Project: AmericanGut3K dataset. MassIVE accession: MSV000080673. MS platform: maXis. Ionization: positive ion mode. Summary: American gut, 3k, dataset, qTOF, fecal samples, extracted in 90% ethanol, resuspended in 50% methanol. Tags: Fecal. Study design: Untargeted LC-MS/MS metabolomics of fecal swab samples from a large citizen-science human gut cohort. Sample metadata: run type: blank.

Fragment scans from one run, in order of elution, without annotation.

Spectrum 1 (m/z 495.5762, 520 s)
495.5695 100,
493.5799 5,
435.3568 5,
493.2047 4,
403.8318 3,
123.0821 3,
254.2440 3,
475.3961 3,
492.3288 3,
157.1215 3,
243.8522 3,
186.0807 3,
493.5439 3,
492.5233 3

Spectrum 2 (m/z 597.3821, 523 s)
87.0426 100,
310.3131 30,
594.5975 27,
203.1277 21,
88.0478 13,
80.9972 12,
137.0931 12,
200.1203 12,
265.2668 12,
315.2875 12,
328.3374 11,
99.1133 11,
117.0922 11,
221.1380 11

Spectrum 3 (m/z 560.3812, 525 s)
117.0916 100,
87.0419 61,
310.3101 40,
233.1754 36,
319.2037 29,
189.1292 24,
234.1757 24,
245.1721 24,
145.0882 23,
190.9041 23,
284.8252 23,
302.2097 23,
85.0456 22,
116.0782 21

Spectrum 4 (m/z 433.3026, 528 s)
98.9839 100,
433.2993 27,
116.9936 14,
198.9887 9,
197.0065 8,
178.9975 7,
267.1696 5,
229.0018 5,
194.9961 4,
281.1043 4,
216.8824 3,
111.0413 3,
247.0132 3,
195.9958 3

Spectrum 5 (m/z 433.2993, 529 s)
98.9842 100,
213.0059 19,
433.3000 12,
198.9888 9,
116.9931 9,
281.1077 5,
197.0078 5,
229.0019 5,
267.1670 5,
214.9846 4,
180.9803 3,
215.9829 3,
431.2976 3,
185.0970 3

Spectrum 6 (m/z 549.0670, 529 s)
117.0912 100,
175.1320 47,
233.1745 42,
204.1545 25,
215.1604 18,
99.0781 16,
546.4897 14,
384.7388 13,
115.0719 13,
137.1105 12,
547.3957 12,
87.0355 12,
176.1303 11,
547.3555 11

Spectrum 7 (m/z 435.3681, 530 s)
98.9839 100,
116.9949 10,
433.2919 8,
267.1711 6,
179.0007 4,
99.1214 4,
435.3680 4,
210.9928 4,
214.9954 4,
229.0080 3,
281.1012 3,
213.0094 3,
198.0116 2,
194.9954 2

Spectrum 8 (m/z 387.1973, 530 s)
387.1985 100,
385.2532 26,
339.3400 9,
385.2917 8,
163.1142 7,
385.2035 7,
297.2880 6,
341.1909 6,
327.0078 6,
175.1328 5,
326.7936 5,
151.0226 4,
383.2739 4,
232.1685 3

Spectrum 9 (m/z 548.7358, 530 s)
117.0909 100,
175.1313 81,
233.1751 62,
291.2206 25,
204.1515 21,
118.0893 20,
146.1102 20,
115.0711 16,
99.0816 16,
146.0952 15,
282.2766 15,
229.1436 13,
87.0460 12,
151.1493 12

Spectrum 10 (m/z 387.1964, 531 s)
387.1979 100,
385.2610 26,
219.1687 7,
288.0816 7,
339.3491 7,
364.8105 7,
329.2001 7,
285.7972 6,
136.1207 6,
111.1141 5,
119.0818 5,
297.0740 5,
322.3134 5,
141.0659 5

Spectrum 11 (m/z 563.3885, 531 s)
310.3080 100,
561.3212 98,
282.2830 53,
84.0432 45,
299.3104 34,
175.1315 33,
117.0900 27,
560.3895 25,
561.3975 24,
215.1401 24,
311.3135 22,
309.3245 19,
561.2643 18,
281.2993 17

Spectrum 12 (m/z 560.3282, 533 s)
84.0427 100,
515.3240 20,
558.3514 18,
186.1255 16,
85.0472 12,
203.1052 12,
117.0967 11,
233.1747 10,
99.0690 10,
215.1418 10,
303.1340 10,
138.0633 9,
87.0396 9,
117.0806 9

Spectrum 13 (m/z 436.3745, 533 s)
98.9837 100,
116.9953 7,
267.1728 6,
108.0898 3,
80.9642 3,
298.1403 2,
347.1247 2,
378.2793 2

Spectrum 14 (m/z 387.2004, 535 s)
387.1992 100,
385.3009 15,
385.2513 14,
322.3189 9,
97.1013 9,
135.1187 8,
90.9759 6,
154.8413 6,
326.1741 6,
341.1985 6,
381.8308 6,
81.0675 6,
385.2152 6,
112.9912 6

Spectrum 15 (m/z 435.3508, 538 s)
98.9838 100,
116.9929 11,
267.1720 3,
433.3183 3,
268.1904 2,
123.1163 2

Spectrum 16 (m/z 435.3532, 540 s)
98.9841 100,
116.9942 13,
100.9927 2,
239.1106 2,
269.0326 2,
281.8390 2,
99.1174 2

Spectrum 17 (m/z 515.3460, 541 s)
256.2677 100,
513.4924 70,
284.2720 54,
243.1255 51,
105.0472 48,
283.2704 44,
190.8991 42,
327.2001 42,
470.3376 42,
98.9852 34,
275.1301 34,
301.8084 33,
512.5007 32,
337.0873 30

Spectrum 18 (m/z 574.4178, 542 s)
117.0901 100,
175.1338 50,
233.1778 50,
186.1250 48,
244.1658 40,
81.0309 36,
262.1931 23,
291.2213 20,
146.1105 16,
87.0479 15,
273.1836 15,
104.9657 15,
195.8007 15,
101.0891 15

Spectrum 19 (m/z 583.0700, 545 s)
282.2862 100,
117.0872 61,
283.2879 51,
273.1859 36,
175.1352 35,
329.3352 33,
429.2842 33,
531.2427 33,
299.3032 30,
369.2299 30,
185.1219 28,
323.3004 28,
581.2682 28,
205.1031 26

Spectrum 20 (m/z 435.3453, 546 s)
98.9840 100,
116.9953 13,
267.1707 7

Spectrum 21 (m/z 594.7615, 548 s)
310.3135 100,
87.0427 82,
291.2165 28,
117.0943 26,
99.0795 20,
175.1315 18,
247.0459 18,
311.3098 18,
327.3434 18,
591.3557 17,
233.1761 16,
407.3036 16,
429.2887 16,
230.0437 16

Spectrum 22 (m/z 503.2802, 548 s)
503.2841 100,
501.3753 20,
457.2715 19,
129.0564 12,
149.1324 12,
83.0864 11,
501.2074 9,
400.2363 9,
425.2755 9,
87.0469 8,
219.1918 7,
249.1081 7,
364.2374 7,
445.2617 7

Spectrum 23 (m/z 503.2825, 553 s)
503.2800 100,
457.2751 18,
501.3381 9,
337.9900 6,
416.2452 6,
209.0159 5,
108.0869 5,
196.0803 5,
235.1950 5,
81.0315 5,
276.2461 5,
139.0744 5,
292.8682 5,
443.3278 5

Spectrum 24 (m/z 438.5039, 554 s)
438.5022 100,
98.9845 61,
116.9930 12,
423.7327 4,
433.0394 4,
330.9940 4,
387.2323 4,
191.9058 3,
436.4487 3,
289.0838 3,
359.3700 3,
380.2385 3,
241.1962 3,
344.1561 3

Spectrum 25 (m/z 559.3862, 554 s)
559.3845 100,
282.2830 16,
543.0211 13,
90.9768 11,
261.1728 11,
415.2408 11,
393.2098 11,
531.3823 11,
469.3412 10,
87.0442 9,
124.0824 9,
534.5189 9,
546.6913 9,
117.0916 9

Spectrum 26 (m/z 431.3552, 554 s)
431.3541 100,
98.9830 60,
429.2813 48,
167.0729 36,
207.1007 22,
179.0679 14,
355.3374 14,
165.0540 13,
165.0937 11,
151.0729 9,
155.1698 8,
135.0803 8,
162.0670 8,
303.8067 8

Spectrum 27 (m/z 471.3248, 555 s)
471.3273 100,
468.5379 32,
469.5372 13,
450.2146 10,
135.0814 9,
303.8215 9,
99.0795 8,
469.2235 8,
469.3978 8,
218.1422 8,
254.0029 7,
468.3085 7,
136.0136 7,
242.1161 7

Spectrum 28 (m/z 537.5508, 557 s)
282.2798 100,
87.0414 22,
283.2828 16,
299.3106 10,
327.2055 10,
299.0580 9,
203.1304 7,
534.5610 7,
160.1122 7,
264.2713 7,
281.2096 7,
281.2951 7,
284.2920 7,
221.0935 6

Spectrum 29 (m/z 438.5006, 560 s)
438.5042 100,
98.9844 67,
100.9885 9,
203.1229 5,
295.1512 5,
87.0327 4,
334.0498 4,
237.1850 4,
82.9778 4,
83.0835 4,
82.0737 4,
199.0746 3,
436.3937 3,
116.9918 3

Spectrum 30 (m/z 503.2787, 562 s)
503.2833 100,
501.3370 20,
501.3685 14,
225.1145 8,
164.9072 7,
415.2426 7,
457.2873 6,
477.4074 6,
223.1115 6,
145.0880 6,
249.2519 6,
344.2367 5,
427.1995 5,
237.1333 5
